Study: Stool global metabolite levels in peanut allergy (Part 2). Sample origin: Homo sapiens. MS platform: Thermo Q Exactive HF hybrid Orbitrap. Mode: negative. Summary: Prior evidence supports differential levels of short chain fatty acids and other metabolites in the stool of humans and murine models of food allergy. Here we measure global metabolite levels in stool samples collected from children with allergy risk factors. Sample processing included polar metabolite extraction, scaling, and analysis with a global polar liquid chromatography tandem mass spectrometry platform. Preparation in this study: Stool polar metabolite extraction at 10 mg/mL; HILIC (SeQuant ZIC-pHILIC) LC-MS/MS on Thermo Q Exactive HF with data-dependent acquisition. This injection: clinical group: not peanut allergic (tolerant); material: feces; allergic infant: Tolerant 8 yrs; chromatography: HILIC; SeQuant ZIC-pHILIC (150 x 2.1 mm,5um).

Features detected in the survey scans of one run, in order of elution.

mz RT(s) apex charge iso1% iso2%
158.0453 535 1.5e5 - - -
214.0718 535 9.4e4 - - -
278.1244 535 8.5e4 - - -
168.0662 535 7.7e4 - - -
193.0973 535 6.5e4 2 28 -
95.9792 535 5.7e4 - - -
198.0767 535 5.4e4 - - -
131.0456 535 4.9e4 - - -
387.2026 535 4.7e4 - - -
306.1194 535 4.7e4 - - -
193.0172 535 4.5e4 - - -
80.9640 535 3.4e4 - - -
162.0766 537 1.2e5 - - -
243.1458 537 4.4e4 - - -
217.1078 538 1.6e5 - - -
351.0867 538 7.6e4 - - -
174.0403 538 4.6e4 - - -
145.0501 538 4.2e4 - - -
131.0341 539 3.6e4 - - -
121.0286 541 1.1e5 - - -
157.0249 542 2.5e5 - - -
317.0547 542 8.1e4 - - -
149.0602 542 4.7e4 - - -
145.0500 542 4.3e4 - - -
405.1187 543 5.7e4 1 24 -
185.0119 543 5.3e4 - - -
286.1885 543 4.7e4 - - -
117.0185 545 4.7e4 - - -
179.0345 545 4.1e4 - - -
96.9764 545 4.1e4 - - -
143.0707 545 3.7e4 - - -
136.0398 545 3.4e4 - - -
175.0607 546 1.6e5 - - -
133.0500 546 6.4e4 - - -
294.0844 546 4.4e4 - - -
116.0481 546 3.8e4 - - -
261.0615 548 1.1e5 - - -
209.0663 548 1.1e5 - - -
101.0235 548 7.5e4 - - -
117.0740 548 6.7e4 - - -
123.9013 548 5.8e4 - - -
88.0394 548 4.7e4 - - -
103.9980 548 4.0e4 - - -
128.0345 548 3.8e4 - - -
113.0236 548 3.7e4 - - -
215.1398 549 1.3e5 1 24 -
242.0667 549 8.5e4 - - -
297.1456 549 8.2e4 - - -
219.0508 549 7.6e4 - - -
74.9926 549 6.9e4 - - -
95.9791 549 6.6e4 - - -
321.0828 549 6.2e4 - - -
91.0389 549 6.2e4 - - -
302.1247 549 6.1e4 - - -
246.0617 549 5.9e4 - - -
226.9625 549 5.8e4 - - -
119.0341 549 5.8e4 - - -
361.1263 549 5.4e4 - - -
115.0393 549 5.2e4 - - -
188.0560 549 5.2e4 - - -
314.1245 549 5.1e4 - - -
265.0931 549 4.8e4 - - -
259.1186 549 4.8e4 - - -
165.0188 549 4.5e4 - - -
143.0707 549 4.2e4 - - -
363.1083 549 4.0e4 - - -
114.9355 549 3.6e4 - - -
283.1297 549 3.6e4 - - -
551.1290 549 3.6e4 - - -
347.0982 551 9.0e4 1 15 -
259.1299 551 6.7e4 - - -
238.0692 551 3.6e4 - - -
117.0184 551 3.5e4 - - -
303.0721 551 3.3e4 - - -
105.0184 552 1.0e5 - - -
96.9688 552 9.0e4 - - -
204.0510 552 6.1e4 - - -
259.0722 552 5.3e4 - - -
116.0932 552 3.9e4 - - -
258.1823 553 4.1e4 - - -
193.0172 553 3.7e4 - - -
129.0550 554 5.3e4 - - -
262.0930 554 3.9e4 - - -
114.9354 554 3.9e4 - - -
199.0278 556 2.3e5 - - -
155.0014 556 1.4e5 - - -
222.0980 556 9.2e4 - - -
311.0983 556 7.8e4 - - -
113.0235 556 4.7e4 - - -
215.0922 557 1.8e5 - - -
226.9600 557 6.0e4 - - -
123.9013 557 5.3e4 - - -
127.0391 557 3.4e4 - - -
275.0773 559 1.5e5 1 11 -
206.0667 559 7.9e4 - - -
178.0717 559 6.5e4 - - -
239.1148 559 6.4e4 - - -
95.9791 559 6.1e4 - - -
74.9926 559 5.9e4 - - -
552.1604 559 4.1e4 - - -
94.9625 559 4.0e4 - - -
373.1865 559 3.5e4 - - -
542.1730 559 3.4e4 - - -
139.0063 560 1.7e5 - - -
241.1078 560 1.2e5 - - -
206.0457 560 8.5e4 - - -
101.0235 560 7.3e4 - - -
387.1254 560 6.5e4 - - -
180.0772 560 5.7e4 - - -
87.0077 560 4.9e4 - - -
272.0778 560 4.8e4 - - -
172.0611 560 4.7e4 - - -
91.0388 560 4.6e4 - - -
209.0120 560 3.9e4 - - -
172.9574 560 3.8e4 - - -
129.0913 560 3.7e4 - - -
144.1020 560 3.6e4 - - -
93.0003 560 3.5e4 - - -
479.1068 560 3.4e4 - - -
141.0551 560 3.3e4 - - -
159.1028 561 7.1e4 - - -
174.0403 561 6.4e4 - - -
197.0566 561 5.1e4 - - -
132.0659 561 5.0e4 - - -
149.0602 561 4.8e4 - - -
92.0206 561 3.9e4 - - -
105.0184 561 3.8e4 - - -
115.0391 561 3.8e4 - - -
186.0893 561 3.6e4 - - -
186.0767 563 1.5e5 - - -
163.0607 563 8.6e4 - - -
213.0765 563 6.2e4 - - -
283.0682 563 6.0e4 - - -
103.9980 563 5.7e4 - - -
411.1506 563 4.1e4 - - -
166.9569 563 4.0e4 - - -
98.0238 563 3.5e4 - - -
154.0615 564 8.7e4 - - -
216.0986 564 6.0e4 - - -
201.1240 564 5.3e4 - - -
504.1930 564 4.4e4 - - -
111.0191 564 4.1e4 - - -
143.0707 564 3.6e4 - - -
159.1015 565 8.5e4 - - -
144.1023 565 5.1e4 - - -
179.0131 565 5.1e4 - - -
120.0690 567 1.9e5 - - -
171.0406 567 1.4e5 - - -
171.1386 567 5.8e4 - - -
159.0298 567 5.2e4 - - -
145.0500 567 3.7e4 - - -
431.1404 568 2.3e5 1 14 -
314.0728 568 2.2e5 - - -
187.1084 568 1.9e5 - - -
210.0770 568 9.8e4 - - -
185.0815 568 9.3e4 - - -
503.1617 568 7.8e4 1 25 -
154.0617 568 7.4e4 - - -
176.0560 568 7.3e4 - - -
91.0389 568 5.5e4 - - -
295.1034 568 4.5e4 - - -
244.0938 568 3.9e4 - - -
157.0864 568 3.9e4 - - -
248.0773 568 3.5e4 - - -
158.0817 568 3.4e4 - - -
156.0773 570 1.7e5 - - -
257.0779 570 1.3e5 - - -
121.0287 570 1.3e5 - - -
203.0922 570 7.6e4 - - -
128.0347 570 7.2e4 - - -
131.0343 570 6.4e4 - - -
273.0599 570 5.4e4 - - -
227.0558 570 4.9e4 - - -
169.0172 570 4.8e4 - - -
177.0764 570 4.8e4 - - -
129.0550 570 4.3e4 - - -
113.0236 570 4.1e4 - - -
143.0456 570 4.1e4 - - -
301.1657 570 3.3e4 - - -
200.0672 571 8.7e4 - - -
122.0237 571 7.6e4 - - -
154.0252 571 6.5e4 - - -
135.0444 571 5.9e4 - - -
179.1001 571 4.6e4 - - -
205.0826 571 4.1e4 - - -
316.1150 572 3.3e4 - - -
243.1236 574 1.6e5 - - -
351.0867 574 6.0e4 - - -
121.0573 574 4.5e4 - - -
168.0773 574 4.4e4 - - -
96.9764 574 4.1e4 - - -
189.0900 574 3.7e4 - - -
270.0984 575 9.0e4 - - -
200.0673 575 9.0e4 - - -
308.0776 575 7.3e4 - - -
212.0562 575 6.3e4 - - -
184.0611 575 6.1e4 - - -
149.0602 575 4.4e4 - - -
103.9980 575 4.4e4 - - -
127.0394 575 4.2e4 - - -
211.0609 575 3.9e4 - - -
202.0482 575 3.8e4 - - -
163.0608 577 4.8e4 - - -
295.0819 577 4.0e4 - - -
257.1144 578 9.1e4 - - -
120.0692 578 4.0e4 - - -
135.0292 579 1.7e5 - - -
254.0670 579 1.6e5 - - -
293.0878 579 7.8e4 - - -
162.0767 579 7.7e4 - - -
183.0658 579 7.0e4 - - -
262.0391 579 5.4e4 - - -
258.0621 579 4.2e4 - - -
117.0185 579 3.9e4 - - -
92.0206 579 3.9e4 - - -
115.0392 579 3.4e4 - - -
197.0452 580 1.8e5 - - -
86.0362 580 1.5e5 - - -
217.1080 580 1.4e5 - - -
240.0876 580 9.4e4 - - -
223.0820 580 8.1e4 - - -
175.0606 580 7.9e4 - - -
268.1304 580 7.9e4 - - -
239.1035 580 7.8e4 - - -
108.0495 582 3.3e4 - - -
74.9925 583 6.3e4 - - -
144.0660 584 2.1e5 - - -
236.0773 584 1.8e5 - - -
283.0781 584 8.0e4 - - -
196.0724 584 5.1e4 - - -
325.1139 584 4.8e4 - - -
283.0829 584 4.0e4 - - -
217.0464 586 2.3e5 1 7 -
167.0206 586 2.1e5 - - -
274.0934 586 1.0e5 1 12 -
387.1410 586 8.3e4 1 21 -
123.9014 586 5.5e4 - - -
245.0665 587 1.1e5 - - -
94.9631 587 3.8e4 - - -
271.1300 588 1.0e5 1 14 -
95.9792 588 7.3e4 1 15 -
195.0507 588 5.6e4 - - -
315.2037 588 3.4e4 - - -
118.0502 590 2.2e5 - - -
276.1088 590 6.4e4 - - -
129.0550 590 4.1e4 - - -
96.9764 590 3.9e4 - - -
101.0235 591 1.1e5 - - -
144.0297 591 5.3e4 - - -
216.0514 591 3.9e4 - - -
239.0560 593 1.8e5 1 11 -
127.0142 593 6.9e4 - - -
252.1087 593 4.1e4 - - -
94.9967 593 3.3e4 - - -
119.0342 594 3.5e4 - - -
136.0396 594 3.3e4 - - -
149.0449 595 1.3e5 - - -
193.0713 595 9.6e4 - - -
207.0506 595 6.8e4 - - -
85.0284 595 5.4e4 - - -
185.0451 595 5.1e4 - - -
245.0431 595 4.5e4 - - -
158.0819 595 4.0e4 - - -
209.0452 597 1.8e5 1 9 -
258.0983 597 1.6e5 1 12 -
215.1034 597 1.2e5 1 13 -
114.0552 597 7.3e4 - - -
352.1150 597 4.1e4 - - -
202.0354 597 4.0e4 - - -
143.0708 597 3.5e4 - - -
163.0243 597 3.4e4 - - -
99.0441 599 2.0e5 - - -
203.0922 599 1.9e5 1 8 -
135.0292 599 8.5e4 - - -
164.0380 599 8.3e4 - - -
157.0501 599 8.0e4 - - -
144.1024 600 1.4e5 1 9 -
246.0981 600 8.8e4 1 14 -
204.0511 600 8.2e4 - - -
217.1192 600 7.1e4 - - -
113.0236 600 6.7e4 - - -
261.1343 600 4.8e4 - - -
294.9911 600 4.3e4 - - -
203.0560 600 3.9e4 - - -
229.1192 600 3.7e4 - - -
253.0928 602 2.3e5 1 10 7
224.0562 602 1.7e5 - - -
267.0720 602 1.5e5 1 11 -
201.0401 602 1.2e5 - - -
248.0774 602 1.0e5 1 12 -
188.0924 602 9.7e4 - - -
123.9013 602 9.3e4 - - -
239.0770 602 8.7e4 - - -
289.1405 602 8.1e4 1 14 -
292.1039 602 5.9e4 - - -
294.0942 602 5.3e4 - - -
229.1303 602 5.3e4 - - -
241.0351 602 5.2e4 - - -
135.0446 602 5.1e4 - - -
326.0994 602 5.1e4 - - -
103.9980 602 5.0e4 - - -
88.0393 602 4.9e4 - - -
234.0616 602 4.8e4 - - -
115.0390 602 4.6e4 - - -
96.9763 602 4.5e4 - - -
288.0727 602 4.5e4 - - -
202.0828 602 4.4e4 - - -
131.0343 602 4.2e4 - - -
228.0874 602 3.5e4 - - -
257.0336 603 1.1e5 - - -
194.0431 603 9.5e4 - - -
130.0866 603 8.1e4 - - -
199.0720 603 6.7e4 - - -
170.0521 603 4.9e4 - - -
188.0561 603 3.8e4 - - -
129.0550 603 3.8e4 - - -
98.0238 603 3.4e4 - - -
80.9641 603 3.4e4 - - -
171.0658 604 8.4e4 - - -
149.0602 604 4.9e4 - - -
91.0389 604 4.1e4 - - -
204.1238 604 4.0e4 - - -
272.1731 604 4.0e4 - - -
347.0986 604 3.6e4 - - -
165.0188 604 3.3e4 - - -
190.0717 606 1.4e5 1 10 -
173.0927 606 7.7e4 - - -
273.1092 606 4.3e4 - - -
307.0671 606 3.8e4 - - -
253.0717 607 2.3e5 1 12 -
290.0338 607 7.1e4 - - -
135.0444 607 6.1e4 - - -
96.9858 607 4.7e4 - - -
117.0410 607 3.8e4 - - -
217.0825 607 3.3e4 - - -
311.0986 609 1.2e5 1 13 -
290.1246 609 6.8e4 - - -
272.0777 609 6.7e4 - - -
116.9277 609 6.6e4 - - -
241.1080 609 4.5e4 - - -
197.0819 609 4.3e4 - - -
246.1092 609 4.2e4 - - -
93.0179 609 3.4e4 - - -
93.0003 609 3.3e4 - - -
287.0540 611 2.3e5 1 9 27
136.8910 611 1.1e5 - - -
218.1032 611 8.1e4 - - -
259.1299 611 5.9e4 - - -
96.9518 611 5.3e4 - - -
244.0936 611 4.2e4 - - -
90.0267 611 3.7e4 - - -
229.0716 611 3.4e4 - - -
135.8940 611 3.3e4 - - -
199.8047 612 2.3e5 - - -
132.8672 612 5.1e4 - - -
91.0389 612 4.9e4 - - -
189.0400 612 4.5e4 - - -
128.0345 612 4.2e4 - - -
275.0885 612 4.0e4 - - -
361.0907 612 3.8e4 - - -
199.1699 612 3.6e4 - - -
201.0765 614 2.2e5 - - -
289.0697 614 1.0e5 1 17 37
132.8670 614 6.4e4 - - -
259.0936 614 5.0e4 - - -
113.0235 614 4.5e4 - - -
129.0186 615 2.3e5 - - -
305.0645 615 6.2e4 - - -
317.0644 615 5.6e4 - - -
134.8643 615 4.0e4 - - -
128.0345 615 3.9e4 - - -
92.0205 615 3.8e4 - - -
201.1241 617 1.5e5 - - -
327.0873 617 1.3e5 1 20 -
196.0611 617 1.3e5 - - -
242.0668 617 8.2e4 - - -
214.0717 617 5.9e4 - - -
96.9856 617 4.7e4 - - -
103.9980 617 4.5e4 - - -
117.0185 617 4.1e4 - - -
547.1877 617 3.8e4 - - -
131.0342 617 3.4e4 - - -
166.0616 618 8.5e4 - - -
128.0709 618 8.3e4 - - -
122.0715 618 4.2e4 - - -
229.0384 620 7.9e4 - - -
148.0609 620 6.5e4 - - -
274.1044 620 4.8e4 - - -
115.0392 620 4.6e4 - - -
343.1033 620 4.5e4 - - -
230.0667 621 1.5e5 1 7 -
245.1141 621 6.3e4 - - -
245.0930 621 5.7e4 - - -
321.0825 621 5.3e4 - - -
169.0501 621 4.8e4 - - -
94.0288 621 4.1e4 - - -
193.0714 621 3.5e4 - - -
232.0825 622 8.9e4 - - -
247.0821 622 5.2e4 - - -
193.0500 622 4.4e4 - - -
